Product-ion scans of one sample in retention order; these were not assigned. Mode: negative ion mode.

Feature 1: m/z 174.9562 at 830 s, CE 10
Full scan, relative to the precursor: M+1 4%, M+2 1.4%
130.9649 100
86.9770 66
111.0558 53
102.9725 45
87.8701 32

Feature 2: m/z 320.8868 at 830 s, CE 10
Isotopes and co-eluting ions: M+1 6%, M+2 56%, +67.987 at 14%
130.9663 100
261.8715 98
147.9712 67
175.9640 60
216.8323 55
303.8571 55
174.9543 51
202.8949 50
169.8680 44
170.0076 41
276.8839 32
190.8737 24
250.8666 23
91.9093 20

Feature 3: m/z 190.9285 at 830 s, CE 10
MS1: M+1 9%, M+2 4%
155.8613 100
102.9487 37
146.9375 26
58.9597 19
123.8979 16
150.9146 12
102.9345 12

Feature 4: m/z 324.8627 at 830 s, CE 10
180.9074 100
136.9088 78
161.8932 78
206.1998 78
245.8356 62
231.1241 50
278.8676 50
100.9307 46
140.9199 36
168.8591 29
234.8917 24
278.8580 24
219.8731 19
279.8559 18

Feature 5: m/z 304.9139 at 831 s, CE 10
173.8701 100
159.9815 38
200.1701 37
262.9336 31
129.8779 27
206.0121 24
226.8757 23
215.8631 20
208.8595 19
183.1765 18
130.8918 16
158.9831 15
259.8088 14
217.8573 12

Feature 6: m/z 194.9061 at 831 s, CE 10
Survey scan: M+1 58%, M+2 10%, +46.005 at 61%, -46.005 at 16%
148.9019 100
117.0197 71
132.9047 71
77.3701 47
145.5667 38

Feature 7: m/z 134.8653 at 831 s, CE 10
134.8641 100
134.8681 24

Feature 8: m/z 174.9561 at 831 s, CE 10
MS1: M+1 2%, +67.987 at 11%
130.9647 100
86.9762 32
158.8969 28
130.9697 15

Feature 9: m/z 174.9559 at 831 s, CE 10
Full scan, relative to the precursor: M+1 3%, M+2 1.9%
174.9546 100
130.9645 86
90.9971 33
108.0572 29
160.9110 27
68.0941 17

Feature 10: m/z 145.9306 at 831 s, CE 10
102.9462 100
131.8954 59

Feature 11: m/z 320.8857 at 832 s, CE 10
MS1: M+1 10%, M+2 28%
130.9633 100
148.9675 55
303.8586 35
239.0744 33
146.9344 32
174.9514 32
132.9641 32
246.8808 28
234.8699 27
146.9688 27
169.8634 27
73.9458 24
174.9571 22
259.8758 21

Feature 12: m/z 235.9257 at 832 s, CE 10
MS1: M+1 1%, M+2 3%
186.0755 100
151.9225 90
149.9042 87
148.9206 72
145.9390 59
145.9306 58
101.9394 55
235.9253 50
131.8944 47
216.9195 24
203.8239 22
129.8799 21
143.8885 21

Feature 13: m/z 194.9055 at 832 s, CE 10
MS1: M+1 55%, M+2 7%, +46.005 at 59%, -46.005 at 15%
132.9043 100
150.9124 69
100.9726 62
126.8420 62
149.9119 59
149.9039 56

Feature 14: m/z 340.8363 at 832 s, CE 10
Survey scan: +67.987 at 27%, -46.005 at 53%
206.8511 100
252.8584 62
259.7848 61
166.9093 42
222.8598 34
323.0314 31
247.8791 29
250.8397 25
84.0485 24
164.8653 24
207.8537 23
303.8365 23
294.8271 22
207.8466 21

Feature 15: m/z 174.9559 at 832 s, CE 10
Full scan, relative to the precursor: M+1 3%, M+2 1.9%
130.9647 100
148.8619 60
102.9702 57
134.9894 29
109.0275 24

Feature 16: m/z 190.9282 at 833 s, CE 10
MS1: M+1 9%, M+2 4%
102.9482 100
162.8421 93
146.9359 50
62.9119 45
76.9695 45
89.1052 39
148.8965 37
143.9422 36
132.9056 33
90.9415 24
155.0785 23
151.0354 21
174.9296 20
145.8854 19

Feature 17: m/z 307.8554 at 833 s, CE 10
173.8704 100
129.8807 57
243.8784 45
217.8630 41
146.9396 39
263.8666 35
172.8914 27
262.8839 27
174.8675 23
265.8696 23
217.8564 22
262.8625 21
219.8784 16
177.8839 16

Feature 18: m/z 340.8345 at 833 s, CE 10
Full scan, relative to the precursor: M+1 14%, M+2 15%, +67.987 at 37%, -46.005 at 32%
294.8344 100
204.8290 83
148.8984 82
207.8503 73
107.9058 65
234.8417 57
235.8734 50
208.8464 46
206.8511 43
252.8448 43
298.8228 36
285.8282 26
295.8345 24
297.9010 23

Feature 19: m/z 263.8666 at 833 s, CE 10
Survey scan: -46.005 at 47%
239.7692 100
227.8688 65
100.9264 50
184.8729 37

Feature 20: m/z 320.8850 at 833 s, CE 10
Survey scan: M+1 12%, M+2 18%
259.8757 100
130.9629 94
102.9490 83
190.8772 75
234.8660 60
146.9360 58
275.9074 50
117.9346 48
146.8847 42
280.8843 34
261.8713 30
213.8650 26
276.8997 23
278.8542 22

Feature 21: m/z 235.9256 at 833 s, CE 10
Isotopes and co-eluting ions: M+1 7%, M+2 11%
203.8260 100
145.9292 90
146.9414 77
127.8976 75
149.9052 69
91.0355 62
151.9219 62
130.9108 54

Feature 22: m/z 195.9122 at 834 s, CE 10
107.9094 100
150.9156 68

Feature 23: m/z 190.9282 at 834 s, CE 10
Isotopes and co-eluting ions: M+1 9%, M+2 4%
102.9510 100
102.9463 65
76.9725 54
150.9146 50
146.8867 42
175.8922 30

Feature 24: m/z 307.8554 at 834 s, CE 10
173.8705 100
129.8810 91
174.8784 55
217.8613 52
225.8669 40
243.8784 25
145.9345 23
307.8574 22
262.8544 19
175.8807 18
229.8140 16
271.1776 16
123.9043 15
217.8765 15

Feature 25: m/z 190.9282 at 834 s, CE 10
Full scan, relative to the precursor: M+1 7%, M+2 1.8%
150.9142 100
81.9958 94
183.8369 68
132.9063 59
105.9931 52
109.9258 46
102.9482 37
133.8620 37
136.1253 34
90.1261 31
148.8992 26
68.0714 22
108.8484 22
176.0460 21

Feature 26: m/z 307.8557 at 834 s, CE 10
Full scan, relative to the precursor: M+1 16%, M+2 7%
173.8694 100
174.8774 51
217.8600 42
218.8732 39
194.9061 38
130.8892 34
225.8676 33
217.8669 31
243.8815 28
207.8554 22
217.8496 22
92.0268 22
173.8782 21
288.7813 20

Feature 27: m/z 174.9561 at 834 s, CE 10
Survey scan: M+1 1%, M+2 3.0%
86.9769 100

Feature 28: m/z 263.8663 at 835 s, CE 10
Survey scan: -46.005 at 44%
174.8773 100
229.1946 85
166.8641 64
172.8615 61

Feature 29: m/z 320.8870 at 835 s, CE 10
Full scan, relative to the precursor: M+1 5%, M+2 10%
190.8711 100
159.8898 48
230.8893 45
174.9550 43
202.9024 43
280.8765 40
102.9500 38
259.8588 29
130.9662 27
231.8753 26
232.8406 26
259.8729 26
172.8601 25
144.8900 16

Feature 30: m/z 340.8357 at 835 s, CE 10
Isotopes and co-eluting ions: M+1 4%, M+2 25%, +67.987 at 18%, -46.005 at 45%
206.8498 100
340.8323 46
293.7691 29
146.9397 29
277.7589 28
195.9031 27
310.0946 27
204.8357 25
150.9135 25
286.8394 23
132.9027 22
148.9016 21
102.9495 19
250.8466 18

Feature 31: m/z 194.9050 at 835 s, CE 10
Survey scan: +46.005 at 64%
107.9079 100
149.9012 92
132.9047 65
132.8690 54
134.8659 38

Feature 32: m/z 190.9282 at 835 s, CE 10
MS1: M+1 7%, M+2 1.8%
143.8643 100
102.9512 69

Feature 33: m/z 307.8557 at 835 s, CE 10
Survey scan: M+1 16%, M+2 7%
217.8587 100
146.9408 71
271.8772 32
174.8790 31
173.8715 30
287.9425 30
218.8717 29
262.8535 29
217.8666 29
207.8597 28
202.8378 22
174.8735 20
177.8897 19
263.0935 19

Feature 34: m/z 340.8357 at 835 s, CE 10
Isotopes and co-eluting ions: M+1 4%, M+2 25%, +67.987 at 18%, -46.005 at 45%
206.8502 100
106.9289 67
295.8298 41
130.9640 32
150.9146 30
227.8457 30
190.8534 27
279.8284 26
250.8385 26
266.9597 25
252.8413 24
118.8925 22
294.8288 21
56.9412 20

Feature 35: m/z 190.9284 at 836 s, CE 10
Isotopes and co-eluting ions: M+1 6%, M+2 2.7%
149.8943 100
150.9160 81
132.9056 71
185.9752 44
131.0084 38
144.8696 32
81.0688 30
54.0616 24

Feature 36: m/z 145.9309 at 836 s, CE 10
144.8646 100

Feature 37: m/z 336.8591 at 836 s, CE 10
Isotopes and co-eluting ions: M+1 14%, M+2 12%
102.9491 100
146.9402 37
225.8693 29
210.8588 23
278.8360 23
243.8822 18
148.9005 18
290.3221 15
247.8985 11
262.8623 10
204.8535 10
190.9286 9
157.9048 9
146.9212 7

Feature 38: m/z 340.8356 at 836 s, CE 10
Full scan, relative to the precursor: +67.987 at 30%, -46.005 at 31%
146.9410 100
250.8391 92
206.8549 72
206.8444 56
117.9328 43
107.9107 39
222.8617 38
294.8251 36
206.8404 32
222.8349 22
107.9060 20
148.8992 19
250.8502 19
294.8347 19

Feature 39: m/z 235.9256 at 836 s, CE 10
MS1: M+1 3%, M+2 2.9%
101.9406 100
221.8378 42
151.9250 36
145.9370 28
102.9461 26
101.9552 24
145.9055 23
235.9271 23
131.8996 22
146.9046 22
129.8799 21
149.9065 16

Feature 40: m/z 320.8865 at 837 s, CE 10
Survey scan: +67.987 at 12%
174.9574 100
210.8703 70
259.8724 70
134.9167 67
146.8824 64
118.8977 63
174.9513 53
320.8831 53
278.8531 48
117.9367 38
142.8766 37
232.8268 37
262.7989 36
176.9528 33

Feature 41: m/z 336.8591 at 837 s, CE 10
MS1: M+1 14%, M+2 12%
146.9395 100
285.0247 30
250.8358 28
102.9490 26
225.8670 25
159.8931 25
292.8318 24
188.8561 20
86.9390 18
265.8596 18
147.9410 13
278.8335 13
268.9440 12
274.7831 11

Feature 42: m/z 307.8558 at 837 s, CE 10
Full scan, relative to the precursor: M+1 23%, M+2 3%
174.8780 100
129.8805 85
218.8715 63
243.8788 63
217.8583 62
173.8719 61
263.8627 50
144.8658 35
101.9415 34
217.8672 33
196.9104 30
116.9065 27
232.2410 27
58.9584 26

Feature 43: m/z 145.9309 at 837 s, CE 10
100.0434 100

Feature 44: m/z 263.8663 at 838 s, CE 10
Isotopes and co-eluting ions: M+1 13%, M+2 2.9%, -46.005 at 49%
218.8685 100
174.8790 76
217.8546 53
193.8394 47
262.2441 26

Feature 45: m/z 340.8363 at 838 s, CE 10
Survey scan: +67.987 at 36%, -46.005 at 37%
251.8453 100
250.8377 95
206.8461 82
206.8531 64
207.8521 49
250.8484 47
294.7575 46
163.8428 44
226.8224 41
216.8718 38
179.8373 35
294.8269 35
298.8153 34
148.9179 32

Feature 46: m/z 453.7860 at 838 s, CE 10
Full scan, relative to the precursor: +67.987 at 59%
217.8672 100
293.7858 87
264.8691 75
217.8583 67
263.8687 67
307.7768 54
221.8378 53
277.7776 51
173.8718 50
307.8720 48
363.7963 48
320.8321 46
320.8255 46
367.7631 40

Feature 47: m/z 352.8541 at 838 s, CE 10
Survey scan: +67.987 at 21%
218.8689 100
149.9092 89
207.9155 78
130.8871 70
253.8034 56
294.8286 48
233.8773 43
163.9289 36
203.8485 34
234.9418 34
102.9482 32
250.8584 31
244.8030 30
221.8810 28

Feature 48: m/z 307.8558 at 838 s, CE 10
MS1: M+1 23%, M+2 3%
173.8715 100
217.8580 42
218.8673 33
101.9407 33
173.8789 30
129.8791 24
148.8974 14
263.8691 13
265.8271 12
217.8764 10
219.8622 8
243.8846 8
243.8708 8
118.9431 7

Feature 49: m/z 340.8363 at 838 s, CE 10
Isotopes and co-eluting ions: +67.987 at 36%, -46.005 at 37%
166.8639 100
233.8574 82
279.8612 56
340.8361 55
190.8545 54
208.8418 54
150.9170 52
132.9039 46
206.8623 44
185.8400 38
297.8449 37
296.8423 36
166.0388 33
76.9696 27

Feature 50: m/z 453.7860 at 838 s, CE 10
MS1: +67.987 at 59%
173.8694 100
319.8195 60
289.7733 53
217.8588 43
265.8610 42
411.7192 39
276.8433 36
261.7834 35
205.8435 31
437.8385 31
166.9136 30
209.8369 30
276.8012 29
228.8036 29

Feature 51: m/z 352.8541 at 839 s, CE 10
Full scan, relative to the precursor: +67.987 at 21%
102.9488 100
174.8761 73
239.9012 65
217.8577 56
207.8656 45
208.8654 41
222.8462 40
174.9014 38
163.9289 37
201.8303 35
240.9150 35
130.8875 34
172.8613 33
263.8698 32

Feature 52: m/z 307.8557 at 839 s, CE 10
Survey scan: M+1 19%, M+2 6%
173.8709 100
217.8607 69
129.8808 42
173.8774 34
217.8665 22
263.8627 21
101.9394 21
291.7689 19
72.9379 19
145.9323 18
202.9959 17
172.8677 17
262.8574 15
233.2939 14

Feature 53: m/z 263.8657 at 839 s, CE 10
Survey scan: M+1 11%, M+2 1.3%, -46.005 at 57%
166.9150 100
220.8507 81
209.8559 68
147.8978 63
230.8386 51
167.1791 39
176.8546 39

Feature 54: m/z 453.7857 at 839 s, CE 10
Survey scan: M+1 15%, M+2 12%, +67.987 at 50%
217.8608 100
307.8559 43
221.8420 26
244.8202 26
302.8087 23
263.8642 22
173.8710 22
349.7780 19
363.8299 18
237.7880 16
289.7796 16
453.7867 15
307.8651 15
407.8160 15

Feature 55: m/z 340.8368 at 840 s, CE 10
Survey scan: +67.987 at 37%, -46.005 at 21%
250.8378 100
146.9371 82
164.8840 76
205.0647 68
206.8468 58
250.8508 52
152.9030 41
123.9037 40
132.9031 34
153.8967 33
206.8568 32
91.9151 30
104.9284 30
163.8408 29

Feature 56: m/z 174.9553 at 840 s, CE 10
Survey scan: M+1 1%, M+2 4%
174.9524 100

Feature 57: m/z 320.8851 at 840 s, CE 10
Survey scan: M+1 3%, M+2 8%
174.9571 100
144.8728 98
108.9059 97
279.7610 84
259.8697 81
102.9460 67
203.8665 60
144.8669 54
146.8931 54
276.9021 36
192.7971 35
202.8978 35
246.8972 35
146.8815 33

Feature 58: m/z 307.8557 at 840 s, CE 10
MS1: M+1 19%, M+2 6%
173.8707 100
217.8615 86
243.8785 45
129.8800 33
217.8521 19
263.8774 18
248.8460 13
262.8578 13
218.8657 11
200.7951 10
225.8708 9
221.8374 7
130.9646 7
172.8640 6

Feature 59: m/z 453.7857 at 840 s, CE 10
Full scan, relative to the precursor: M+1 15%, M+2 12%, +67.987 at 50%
307.8555 100
217.8605 53
129.8783 48
278.8528 48
293.7731 45
206.8473 43
363.8261 40
248.7630 35
276.8402 35
263.8654 32
297.7959 31
323.7770 30
127.8850 26
208.9771 23

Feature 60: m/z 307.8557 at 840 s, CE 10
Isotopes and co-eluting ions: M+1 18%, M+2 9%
173.8699 100
217.8606 100
131.8810 64
218.8656 35
129.8804 34
163.0840 23
194.9027 23
96.9583 21
129.8857 19
146.9403 17
150.9147 16
145.9309 15
231.7552 15
103.9136 14

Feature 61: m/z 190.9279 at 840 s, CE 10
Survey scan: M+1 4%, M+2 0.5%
132.9032 100
129.8986 77
145.8659 63
89.6764 42

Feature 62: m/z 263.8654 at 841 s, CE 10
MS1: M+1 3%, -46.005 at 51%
201.8335 100
219.8525 67
218.8031 47
226.8290 47
203.8415 40
203.8290 40
168.8608 36
207.8329 36
249.7670 33
184.8740 29

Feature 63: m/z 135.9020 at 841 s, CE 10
134.8639 100
135.9674 73

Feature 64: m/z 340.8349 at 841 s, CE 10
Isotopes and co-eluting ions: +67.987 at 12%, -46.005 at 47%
206.8505 100
208.8372 71
155.8995 71
250.8443 71
199.8864 55
153.8967 46
288.7306 45
190.8562 44
160.9201 44
153.9028 41
193.9581 31
190.8483 29
243.8640 29
103.9212 24

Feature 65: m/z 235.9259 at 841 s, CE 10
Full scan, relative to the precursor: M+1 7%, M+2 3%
101.9404 100
145.9293 51
166.9085 34
149.9065 29
221.8356 21
78.8888 20
102.9463 19
102.9502 17
144.8747 16
134.8670 13
193.9124 13
145.9368 8

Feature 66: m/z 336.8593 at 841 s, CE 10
146.9378 100
191.9467 56
102.9492 43
228.7897 41
190.9299 40
247.9020 37
206.8562 32
214.8900 30
267.2547 28
245.8947 26
227.8681 25
222.8479 24
290.8840 24
207.8579 20

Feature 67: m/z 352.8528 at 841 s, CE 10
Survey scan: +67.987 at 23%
206.8519 100
217.8614 87
164.9497 81
174.8821 69
118.9449 60
178.9149 60
219.8367 53
119.9235 52
294.8272 45
218.8670 44
270.8228 44
310.8333 44
246.8121 39
222.8416 36

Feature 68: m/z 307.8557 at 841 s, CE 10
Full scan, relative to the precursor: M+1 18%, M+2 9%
217.8585 100
173.8707 99
218.8660 38
159.8137 21
145.9529 19
225.8714 19
136.9116 14
218.8589 13
289.7219 12
130.8791 10
152.9137 10
243.8783 9
103.9417 9
128.8754 7

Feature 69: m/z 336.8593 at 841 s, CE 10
146.9375 100
245.8952 60
102.9499 48
204.8581 38
294.8412 32
147.9007 25
289.8828 21
203.8284 20
206.2361 19
166.8641 18
115.0031 16
190.9287 16
144.9482 15
294.8642 15

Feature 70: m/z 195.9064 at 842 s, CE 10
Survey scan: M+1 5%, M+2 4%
91.9106 100
162.8365 95
141.1287 93
64.9150 90
115.0328 83
62.0715 81
69.0281 76
65.9076 74
123.9000 69
82.9113 66
93.8899 62
155.8993 57
70.0033 43
149.9066 40

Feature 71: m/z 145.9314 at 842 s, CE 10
103.5491 100

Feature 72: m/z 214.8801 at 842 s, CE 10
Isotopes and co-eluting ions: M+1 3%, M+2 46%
122.8950 100
168.8838 30
124.8901 28
123.8952 17
128.8766 14
128.8716 11
131.9396 11
167.8624 11
97.9295 10
214.8796 10
164.8708 8
170.8837 8

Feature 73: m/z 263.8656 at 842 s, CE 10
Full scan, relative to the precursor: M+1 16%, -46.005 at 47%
166.8664 100
184.8757 82
208.8681 61
61.9905 60
129.8786 49
175.8760 22

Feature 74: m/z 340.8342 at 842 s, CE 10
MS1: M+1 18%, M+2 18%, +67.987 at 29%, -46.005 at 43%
210.8514 100
92.9179 81
162.8363 74
324.8844 72
340.8338 71
221.8560 69
250.8396 69
267.0402 67
176.8707 64
249.8445 59
294.8233 57
294.8305 53
152.8908 47
177.8681 47

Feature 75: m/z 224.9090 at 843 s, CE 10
209.8717 100
182.8838 58
104.9303 51
164.8708 45
208.8494 38
136.9543 35
141.8700 35
150.9196 29
206.8784 29
87.9223 22

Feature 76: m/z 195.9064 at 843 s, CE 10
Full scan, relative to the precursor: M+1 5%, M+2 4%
154.9856 100
154.8973 97
178.8320 78
178.8501 69
91.9135 59
133.9075 47

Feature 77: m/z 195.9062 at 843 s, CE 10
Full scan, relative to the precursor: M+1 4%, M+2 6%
159.9286 100
168.9946 85
174.8505 79
76.0304 76
156.8094 48
122.9739 47
162.8371 45
114.9237 33
77.8797 32
151.9206 28
153.8961 27
84.9692 21
88.1033 21
52.0470 20

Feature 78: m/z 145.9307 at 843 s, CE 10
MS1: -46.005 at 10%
54.9593 100
118.5441 31

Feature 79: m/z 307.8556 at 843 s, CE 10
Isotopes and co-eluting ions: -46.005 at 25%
173.8702 100
247.8191 99
130.8892 55
129.8813 47
174.8762 46
128.9343 44
101.9437 41
145.8126 39
145.9315 36
246.8617 34
103.9428 33
230.8317 30
150.9165 29
227.8851 23

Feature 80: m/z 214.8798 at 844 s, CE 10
168.8867 100
122.8936 74
135.9067 60
214.8803 59
172.8615 32
195.8992 26
103.9198 19
125.8731 13
199.8439 12
200.8556 12
125.8787 12
172.8668 11
91.9110 10

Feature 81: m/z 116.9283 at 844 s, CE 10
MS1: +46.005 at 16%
116.9274 100
99.9247 63
59.7159 58
100.9244 16

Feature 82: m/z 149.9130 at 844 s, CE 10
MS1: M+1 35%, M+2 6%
58.0208 100
92.4361 93

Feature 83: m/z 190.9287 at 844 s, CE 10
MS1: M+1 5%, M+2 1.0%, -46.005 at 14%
132.9059 100
176.8923 62
143.8688 19
102.9493 15

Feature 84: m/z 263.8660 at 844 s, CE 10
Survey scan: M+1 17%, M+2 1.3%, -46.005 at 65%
159.8942 100
230.8366 75
217.8701 51
222.8642 18
228.8446 18

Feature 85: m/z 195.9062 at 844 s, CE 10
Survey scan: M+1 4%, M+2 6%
131.8949 100
159.8917 100
149.9118 60

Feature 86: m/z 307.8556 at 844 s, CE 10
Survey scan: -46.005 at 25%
173.8735 100
155.0485 91
234.8882 83
155.8609 71
219.8595 64
247.8167 61
292.7735 59
145.9303 58
129.8787 57
190.9262 54
159.9012 45
174.9541 39
221.8342 38
291.7947 35

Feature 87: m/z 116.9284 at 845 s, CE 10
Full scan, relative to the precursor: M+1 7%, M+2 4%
116.9290 100
91.8674 41
78.0258 27
63.0677 23
67.0262 15
86.9077 15
99.9249 13
54.9988 11
71.0617 9

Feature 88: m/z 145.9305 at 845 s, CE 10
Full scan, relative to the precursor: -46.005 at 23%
131.0488 100

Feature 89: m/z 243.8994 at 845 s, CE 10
122.8939 100
156.8915 57
197.9002 47
156.8724 33
164.8951 24
100.9342 22

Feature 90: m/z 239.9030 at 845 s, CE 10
150.9167 100
131.8966 56
118.9177 41
194.9033 33
152.9111 20
122.8963 19
152.9058 13
148.9036 12
194.9091 10
151.9224 9

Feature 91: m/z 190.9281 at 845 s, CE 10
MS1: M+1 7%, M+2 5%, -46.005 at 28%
99.9254 100
145.8718 78
102.9518 59
104.9519 53
148.8965 51
105.0830 33

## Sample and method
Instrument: Waters SYNAPT G2-S
